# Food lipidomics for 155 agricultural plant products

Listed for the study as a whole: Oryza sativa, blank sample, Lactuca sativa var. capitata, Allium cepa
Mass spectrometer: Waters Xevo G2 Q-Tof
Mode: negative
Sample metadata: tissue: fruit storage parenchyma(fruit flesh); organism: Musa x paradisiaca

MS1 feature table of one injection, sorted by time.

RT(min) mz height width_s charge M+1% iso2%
12.02 148.0529 2.6e2 3 - - -
12.03 130.0409 2.0e2 1 - - -
12.04 221.8380 2.1e2 2 - - -
12.05 219.8448 5.1e2 2 - - -
12.05 116.0252 2.9e2 2 - - -
12.06 195.8121 5.0e2 3 - - -
12.07 197.8079 6.2e2 3 - - -
12.07 157.0431 2.6e2 3 - - -
12.07 673.4888 2.8e2 3 - - -
12.08 142.8837 5.2e2 1 - - -
12.08 257.8192 2.7e2 4 - - -
12.09 221.8431 4.0e2 3 - - -
12.10 195.8147 3.8e2 2 - - -
12.10 110.0403 2.7e2 2 - - -
12.10 146.8789 2.0e2 2 - - -
12.10 219.8458 5.9e2 1 - - -
12.10 255.8235 2.1e2 4 - - -
12.10 136.0517 2.0e2 4 - - -
12.10 125.0351 2.5e2 2 - - -
12.11 322.7162 5.9e2 5 - - -
12.11 142.8833 4.8e2 2 - - -
12.11 494.1037 2.2e2 3 - - -
12.11 318.7261 2.6e2 2 - - -
12.12 137.0350 3.5e2 2 - - -
12.12 134.0394 3.5e2 1 - - -
12.12 261.8906 2.4e2 2 - - -
12.12 669.4607 4.1e2 2 - - -
12.13 219.8420 5.3e2 2 - - -
12.13 485.2859 3.3e2 4 - - -
12.13 133.0160 1.9e2 3 - - -
12.13 322.7126 6.7e2 4 - - -
12.14 123.0556 5.1e2 1 - - -
12.15 146.9680 5.8e2 6 - - -
12.15 119.9464 2.8e2 3 - - -
12.16 182.8371 2.0e2 4 - - -
12.16 167.8716 2.0e2 2 - - -
12.16 221.8414 3.6e2 2 - - -
12.17 231.9323 2.0e2 2 - - -
12.17 699.4907 3.7e2 1 - - -
12.17 121.0407 2.2e2 2 - - -
